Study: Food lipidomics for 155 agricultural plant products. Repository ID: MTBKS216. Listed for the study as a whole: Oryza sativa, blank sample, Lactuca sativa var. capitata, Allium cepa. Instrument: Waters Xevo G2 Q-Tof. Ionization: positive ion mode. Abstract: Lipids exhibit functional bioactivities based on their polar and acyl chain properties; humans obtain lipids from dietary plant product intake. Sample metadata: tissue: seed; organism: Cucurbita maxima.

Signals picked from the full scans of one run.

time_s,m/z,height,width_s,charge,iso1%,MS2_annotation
292,943.519,6.4e3,7,1,84,
294,629.451,4.9e3,7,-,-,
295,118.087,1.1e4,58,-,-,
297,788.615,7.6e4,8,1,50,PC 36:1; C44H86NO8P [M+H]+
300,634.540,2.5e6,7,1,42,
300,617.513,5.6e4,9,1,44,
300,675.567,4.2e4,7,1,51,
300,639.496,3.1e4,9,1,40,
300,655.470,1.8e4,9,1,46,
300,599.503,9.9e3,10,-,-,
300,723.411,5.6e3,7,-,-,
300,662.572,4.7e3,8,1,38,
302,596.524,1.1e4,8,-,-,
302,648.554,8.2e3,11,1,49,
302,666.458,5.1e3,8,-,-,
306,622.540,2.9e4,8,1,44,C38H72NO5+
306,885.480,2.0e4,8,1,74,
306,944.755,1.2e4,13,1,69,
306,946.539,6.9e3,6,-,-,
308,584.525,2.0e4,7,-,-,
308,814.632,1.9e4,7,1,54,PC 38:2; C46H88NO8P [M+H]+
312,772.584,4.9e3,11,1,48,
313,615.495,3.0e4,8,1,45,
313,663.452,2.8e4,5,1,46,
313,680.480,2.6e4,6,-,-,
313,721.504,4.0e3,6,1,42,
315,610.539,2.9e6,7,1,41,DG 34:2; C37H68O5 [M+NH4]+
315,313.273,5.2e4,7,1,20,
315,575.502,4.2e4,9,-,-,
315,337.273,3.4e4,9,-,-,
315,651.565,3.3e4,7,1,50,C39H75N2O5+
315,611.465,2.0e4,7,-,-,
315,594.516,1.9e4,6,-,-,
315,631.468,1.5e4,8,-,-,
315,263.236,6.3e3,7,-,-,
315,699.412,4.1e3,5,-,-,
315,701.410,3.9e3,7,-,-,
315,577.509,3.7e3,9,-,-,
319,565.566,3.6e4,6,-,-,
319,636.833,1.3e4,6,-,-,
319,946.767,9.6e3,10,1,67,
321,636.555,2.2e6,8,1,42,DG 36:3; C39H70O5 [M+NH4]+
321,619.528,3.9e4,8,1,43,
321,887.492,3.8e4,8,1,69,
321,677.580,3.2e4,8,1,53,C41H77N2O5+
321,601.519,2.2e4,10,1,50,
321,947.550,1.5e4,8,-,-,
321,339.288,1.3e4,6,-,-,
321,657.485,1.3e4,10,-,-,
321,949.554,7.0e3,6,-,-,
323,861.491,2.2e4,9,1,66,
323,641.511,2.1e4,11,1,48,
327,662.572,3.7e3,8,1,37,
328,844.676,1.9e4,5,-,-,C48H93NO10 [M+H]+
328,866.666,3.5e3,5,1,54,
328,846.691,3.1e3,6,-,-,
329,580.546,4.2e3,7,1,37,
330,624.555,6.3e4,6,1,43,DG 35:2; C38H70O5 [M+NH4]+
330,586.540,1.4e4,6,1,45,DG 32:0; C35H68O5 [M+NH4]+
330,629.511,9.5e3,5,1,36,
330,419.313,3.0e3,22,1,36,
331,788.634,2.9e3,11,1,46,
333,650.571,1.0e4,7,1,49,
333,920.753,6.7e3,6,1,49,
334,612.555,3.7e5,9,1,42,DG 34:1; C37H70O5 [M+NH4]+
334,617.511,1.7e4,7,1,42,
334,595.530,1.6e4,7,1,40,
334,633.484,8.7e3,7,1,45,
334,313.272,8.1e3,7,1,17,
334,948.784,6.3e3,7,1,60,
334,656.615,3.8e3,5,-,-,
334,627.581,2.9e3,12,-,-,
337,928.757,2.3e4,8,1,61,
337,653.581,9.1e3,11,1,46,
337,577.517,8.7e3,10,1,42,
337,612.474,3.8e3,7,-,-,
339,863.508,4.5e4,10,1,55,
339,669.619,4.6e3,8,-,-,
339,852.661,3.5e3,8,-,-,
339,946.769,3.1e3,8,1,41,
341,339.288,1.6e4,10,-,-,
341,639.491,3.5e3,16,-,-,
343,621.542,1.7e4,12,1,43,
345,638.570,1.1e6,10,1,43,DG 36:2; C39H72O5 [M+NH4]+
345,679.594,2.7e4,10,1,51,C41H79N2O5+
345,930.771,2.3e4,10,1,55,C57H104NO8+
345,659.500,1.4e4,12,1,43,
345,341.303,1.3e4,8,-,-,
345,652.579,1.0e4,10,-,-,
345,337.273,7.4e3,8,-,-,
345,926.744,4.0e3,10,1,43,
347,643.525,2.2e4,12,1,46,
347,603.532,1.5e4,10,1,46,
347,764.635,2.9e3,12,-,-,
349,664.586,3.1e4,6,1,48,C41H78NO5+
350,904.759,1.1e4,10,1,64,
350,678.566,1.1e4,8,-,-,
350,626.570,9.8e3,9,1,36,
350,593.598,8.7e3,8,-,-,
350,670.630,4.1e3,9,-,-,
350,859.651,2.8e3,8,-,-,
350,869.551,2.7e3,12,-,-,
352,854.684,1.7e4,9,1,43,
352,828.668,6.1e3,8,1,51,
354,865.524,1.1e5,9,1,63,
354,682.633,3.3e4,6,1,43,
354,653.618,2.8e3,6,1,27,
356,832.700,5.3e3,10,-,-,
356,814.629,3.6e3,5,-,-,
356,933.714,2.8e3,4,-,-,
357,712.549,4.5e3,7,-,-,
359,738.565,1.0e4,8,-,-,
360,614.571,1.1e4,9,1,35,C37H76NO5+
360,859.640,5.3e3,7,1,54,
362,854.684,2.7e4,6,1,61,
362,907.781,4.5e3,7,-,-,
362,948.789,2.8e3,13,1,50,
365,640.586,2.6e5,7,1,45,DG 36:1; C39H74O5 [M+NH4]+
365,517.295,4.3e4,11,1,34,
365,928.758,2.6e4,9,1,74,
365,684.649,2.1e4,7,1,49,
365,830.682,1.5e4,7,1,35,
365,682.614,7.6e3,8,-,-,
365,341.303,4.0e3,6,-,-,
365,688.491,3.0e3,67,1,49,
367,645.542,9.5e3,8,-,-,
367,605.546,3.8e3,11,1,54,
367,969.785,3.0e3,12,1,71,
367,918.776,2.9e3,11,-,-,
367,690.503,2.7e3,68,-,-,
369,718.597,3.2e4,8,1,51,C44H76O6 [M+NH4]+
369,666.635,3.1e4,8,-,-,
369,697.652,4.7e3,6,-,-,
369,945.778,4.0e3,11,-,-,
369,759.617,2.8e3,9,-,-,
371,904.758,4.4e4,9,1,57,
371,856.700,1.4e4,9,1,53,
371,909.713,7.5e3,9,1,60,
371,828.640,6.1e3,9,1,40,
371,809.704,3.1e3,9,-,-,
373,680.581,7.3e3,12,-,-,
373,808.690,5.0e3,9,-,-,
374,931.775,1.4e4,10,-,-,
376,666.600,8.2e4,7,1,46,DG 38:2; C41H76O5 [M+NH4]+
376,884.731,1.3e4,8,1,68,
376,830.682,1.3e4,7,1,54,C51H88O7 [M+NH4]+
376,834.717,7.2e3,6,1,78,
376,671.557,6.0e3,7,1,50,
376,687.532,3.0e3,8,-,-,
376,707.619,2.7e3,11,-,-,
379,932.785,1.5e5,6,1,61,C57H102O8 [M+NH4]+
379,937.741,2.2e4,8,1,63,
379,973.810,7.6e3,6,1,69,
379,867.539,6.1e3,10,1,54,
379,953.720,5.3e3,8,-,-,
379,946.786,4.3e3,8,1,50,
380,871.570,7.7e3,6,1,61,
380,669.654,4.8e3,6,-,-,
380,844.711,3.0e3,12,-,-,
382,905.756,1.7e4,7,-,-,
382,910.742,1.4e4,7,1,66,
382,945.779,3.4e3,9,-,-,
382,740.577,2.9e3,7,-,-,
384,694.594,2.9e4,7,1,43,C42H76O6 [M+NH4]+
384,880.754,9.5e3,10,1,68,
384,832.698,6.3e3,8,1,50,
384,920.784,3.7e3,10,1,75,
384,568.503,2.8e3,7,-,-,
386,898.743,2.0e4,7,1,69,C56H100NO7+
386,902.737,3.5e3,11,-,-,
388,860.729,2.3e4,10,1,59,
388,906.768,1.6e4,22,1,59,
388,858.706,6.7e3,17,-,-,
390,720.609,2.4e4,8,1,55,
390,571.524,1.1e4,10,-,-,
390,419.313,3.0e3,49,-,-,
392,908.784,1.2e5,8,1,61,TG 52:2;O2; C55H102O8 [M+NH4]+
392,886.744,4.7e4,10,1,60,
392,927.770,4.3e3,14,-,-,
392,851.708,3.5e3,8,-,-,
394,928.754,1.0e5,10,1,66,
394,949.808,5.0e3,12,1,58,
394,969.789,4.9e3,12,1,74,
394,902.755,3.4e3,17,-,-,
396,934.800,1.2e5,8,1,60,C57H108NO8+
396,939.756,7.9e3,8,1,44,
396,896.729,5.3e3,16,-,-,
396,975.825,4.9e3,8,-,-,
398,912.759,1.3e6,8,1,60,C57H102NO7+
398,877.723,1.1e5,8,1,65,
398,953.784,5.5e4,8,1,66,C59H105N2O7+
398,863.745,9.3e3,16,1,32,
398,933.694,6.2e3,19,-,-,
398,913.079,2.9e3,10,-,-,
398,1042.855,2.8e3,10,1,51,
400,917.719,1.3e4,8,1,65,
400,926.774,6.3e3,12,-,-,
400,941.789,3.5e3,14,-,-,
400,1028.848,3.1e3,12,1,71,
403,874.744,2.2e4,8,1,49,
403,884.733,8.3e3,15,-,-,
403,871.740,2.7e3,13,-,-,
405,900.761,3.4e4,8,1,65,TG 53:5;O; C56H98O7 [M+NH4]+
405,865.740,6.0e3,6,-,-,
405,922.797,3.1e3,10,1,63,
407,942.797,2.6e3,11,-,-,
409,910.746,3.5e5,8,1,64,C55H101NNaO7+
409,904.756,5.5e4,10,1,62,
409,893.718,5.0e4,8,1,62,
409,952.776,1.6e4,8,-,-,
409,919.735,1.3e4,19,1,55,
409,898.751,1.2e4,15,1,30,
409,935.707,5.7e3,13,1,59,
411,897.757,9.0e3,19,-,-,
411,876.760,7.8e3,21,1,71,
413,888.762,1.3e6,9,1,59,C55H102NO7+
413,853.724,1.4e5,9,1,62,
413,930.777,8.3e4,11,1,55,
413,929.789,5.6e4,9,-,-,
413,870.749,7.2e3,11,-,-,
413,872.738,6.0e3,9,-,-,
413,909.693,4.5e3,9,-,-,
413,889.916,2.9e3,11,-,-,
415,722.625,5.0e3,9,1,39,
417,914.778,1.5e6,9,1,60,C57H104NO7+
417,879.741,1.3e5,9,1,66,
417,955.804,5.2e4,9,1,66,C59H107N2O7+
417,936.820,2.8e4,11,1,62,
417,1030.864,4.3e3,23,-,-,
417,915.168,2.9e3,15,-,-,
417,915.101,2.7e3,19,-,-,
419,860.732,8.6e3,8,1,65,
424,890.779,1.1e6,8,1,59,C55H100O7 [M+NH4]+
424,886.748,3.6e5,8,1,61,C55H100NO7+
424,869.722,6.6e4,8,1,59,
424,932.800,3.6e4,8,-,-,
424,931.806,3.4e4,8,-,-,
424,873.752,3.0e4,8,1,62,
424,906.774,2.8e4,11,1,55,
424,928.779,2.1e4,6,-,-,
424,856.747,1.1e4,17,-,-,
424,891.107,3.5e3,6,-,-,
424,599.504,3.4e3,17,1,38,
426,902.776,2.8e4,9,1,55,
428,916.793,1.1e6,9,1,61,C57H106NO7+
428,895.735,6.3e4,9,1,62,
428,957.819,2.8e4,9,-,-,
428,899.766,2.5e4,9,-,-,
428,864.761,1.8e4,13,-,-,
428,762.655,5.5e3,9,-,-,
430,912.760,7.9e5,9,1,61,C57H102NO7+
430,953.786,4.3e4,9,1,79,
430,933.687,4.1e3,13,-,-,
430,1028.837,2.9e3,11,-,-,
432,932.789,3.5e4,6,1,54,
432,855.737,2.8e4,9,-,-,
432,1028.812,5.8e3,13,-,-,
432,857.747,5.4e3,9,-,-,
434,788.673,2.1e4,8,1,59,
434,836.732,3.2e3,8,-,-,
434,874.739,2.9e3,11,-,-,
436,904.791,4.0e4,8,1,68,
436,900.761,1.8e4,8,1,71,
436,722.663,1.2e4,8,1,49,
436,938.830,6.7e3,6,-,-,
436,937.720,5.0e3,19,1,83,
436,884.751,4.3e3,8,-,-,
438,881.754,5.3e4,11,1,67,
438,958.822,2.0e4,17,-,-,
438,866.773,1.4e4,8,1,55,
438,921.745,1.2e4,8,1,66,
438,862.743,1.2e4,11,1,67,
440,892.789,2.7e5,8,1,61,
440,812.649,7.2e4,8,1,61,
440,942.803,1.1e4,11,1,79,
440,875.764,9.5e3,8,1,63,
443,944.820,2.1e4,11,-,-,
443,871.732,1.4e4,13,1,65,
443,946.820,4.2e3,17,-,-,
445,888.759,6.4e5,9,1,59,C55H102NO7+
445,929.785,3.5e4,9,-,-,C57H105N2O7+
445,959.830,1.4e4,17,1,60,
447,918.806,4.0e5,13,1,61,C57H108NO7+
447,897.748,2.1e4,10,1,58,
447,901.779,1.0e4,8,-,-,
447,908.787,8.3e3,17,1,66,
449,914.775,7.4e5,8,1,61,C57H104NO7+
449,955.801,4.0e4,8,1,73,C59H107N2O7+
449,923.764,7.2e3,21,1,64,
449,935.709,3.9e3,10,-,-,
451,764.671,2.7e4,8,1,51,
451,934.806,1.4e4,19,1,60,
451,928.792,4.1e3,14,-,-,
451,736.674,4.0e3,10,-,-,
453,840.703,1.8e4,10,1,53,
453,907.811,6.5e3,8,-,-,
453,792.695,4.9e3,6,-,-,
455,790.688,3.2e4,8,-,-,C49H92NO6+
455,924.771,4.6e3,14,1,87,
457,894.806,2.2e4,6,1,52,TG 52:1;O; C55H104O7 [M+NH4]+
457,902.776,1.5e4,10,1,66,
457,884.778,5.9e3,8,1,21,
459,864.762,1.5e5,8,1,56,C53H102NO7+
459,816.704,7.8e4,8,1,53,
459,905.788,1.1e4,8,-,-,
459,958.806,5.4e3,8,-,-,
459,869.720,5.1e3,12,-,-,
459,960.814,3.8e3,23,-,-,
459,857.741,3.5e3,14,1,47,
459,921.306,2.6e3,6,-,-,
461,892.740,2.6e5,10,1,59,TG 54:8; C57H94O6 [M+NH4]+
461,946.836,2.7e4,8,1,71,
461,936.813,4.5e3,35,-,-,
463,890.777,2.9e5,10,1,61,
463,895.748,2.3e4,14,-,-,
463,944.822,2.3e4,8,1,68,
463,931.805,2.1e4,10,1,74,C57H107N2O7+
463,911.704,3.5e3,8,-,-,
465,920.823,1.0e5,14,1,62,C57H110NO7+
465,854.719,1.1e4,12,1,55,
465,750.694,8.1e3,8,1,52,
465,881.741,3.8e3,8,-,-,
465,962.845,3.3e3,18,-,-,
467,916.794,3.1e5,12,1,66,C57H106NO7+
467,957.819,2.2e4,16,1,78,C59H109N2O7+
467,900.761,2.8e3,12,1,25,
470,842.720,4.5e4,10,1,57,C53H96NO6+
471,930.804,4.0e3,16,-,-,
473,868.736,2.6e5,12,1,61,TG 52:6; C55H94O6 [M+NH4]+
473,946.837,2.8e4,10,-,-,
473,942.808,8.0e3,8,1,76,
473,830.720,6.5e3,17,1,49,
473,873.689,6.0e3,10,1,70,
473,904.794,5.4e3,8,-,-,
473,867.783,4.5e3,12,-,-,
473,754.687,2.7e3,15,-,-,
475,792.705,7.0e4,8,1,58,TG 46:2; C49H90O6 [M+NH4]+
475,909.767,1.4e4,10,1,43,
475,871.747,1.3e4,14,-,-,
477,894.752,9.9e5,8,1,60,
477,818.721,6.8e4,14,1,55,
477,936.783,2.7e4,6,1,31,
477,948.853,1.4e4,15,1,72,
477,899.708,8.2e3,8,1,77,
477,908.771,5.0e3,15,-,-,
477,536.435,4.1e3,15,-,-,
479,975.876,4.1e3,15,-,-,
482,882.752,2.7e5,9,1,62,TG 53:6; C56H96O6 [M+NH4]+
482,856.737,6.4e4,9,1,63,TG 51:5; C54H94O6 [M+NH4]+
482,923.783,1.5e4,6,1,53,
482,780.706,4.5e3,13,1,63,
484,844.736,1.1e6,9,1,56,TG 50:4; C53H94O6 [M+NH4]+
484,892.794,9.3e4,11,1,61,C55H106NO7+
484,933.818,8.4e3,13,1,54,
486,918.810,1.2e5,11,1,63,C57H108NO7+
486,960.833,8.9e3,15,-,-,
486,806.724,6.1e3,6,1,45,
488,870.752,1.3e6,8,1,59,TG 52:5; C55H96O6 [M+NH4]+
488,912.786,2.8e4,10,1,35,
488,973.861,2.8e3,6,-,-,
492,1026.872,4.4e3,10,1,49,
494,896.770,6.5e6,12,1,79,TG 54:6; C57H98O6 [M+NH4]+
494,897.138,2.1e5,8,1,89,
494,897.650,1.1e5,8,-,-,
494,937.795,1.1e5,12,1,65,C59H105N2O6+
494,898.643,1.0e5,8,-,-,
494,897.909,8.1e4,8,-,-,
494,900.110,7.9e4,8,-,-,
494,899.366,7.5e4,8,-,-,
494,900.350,5.6e4,8,-,-,
494,901.571,8.3e3,8,-,-,
494,879.733,6.8e3,18,-,-,
494,902.790,3.7e3,8,-,-,
494,599.501,3.2e3,10,-,-,
496,987.640,8.6e3,10,-,-,
496,1012.851,6.6e3,12,-,-,
496,794.723,4.4e3,18,-,-,
498,858.754,1.7e5,8,1,59,TG 51:4; C54H96O6 [M+NH4]+
498,832.740,9.1e3,8,1,69,
498,894.808,4.3e3,10,-,-,
498,917.702,2.9e3,18,-,-,
500,884.769,6.0e5,8,1,59,
500,820.738,4.9e5,8,1,57,TG 48:2; C51H94O6 [M+NH4]+
500,925.794,2.1e4,8,-,-,
500,863.775,4.2e3,8,-,-,
502,846.754,1.2e6,6,1,56,TG 50:3; C53H96O6 [M+NH4]+
502,920.827,1.4e4,11,1,58,
502,922.796,1.0e4,9,-,-,
502,923.785,4.6e3,10,-,-,
504,910.784,3.4e4,9,1,68,C58H104NO6+
506,913.794,1.0e5,11,1,63,
509,872.770,7.4e6,9,1,78,
509,875.340,6.7e4,7,-,-,
509,872.551,2.2e4,19,-,-,
509,873.013,9.9e3,9,-,-,
509,855.744,8.1e3,11,-,-,
509,988.851,6.5e3,13,-,-,
511,872.850,1.4e4,13,-,-,
513,898.786,6.2e6,11,1,78,TG 54:5; C57H100O6 [M+NH4]+
513,899.156,1.9e5,9,1,90,
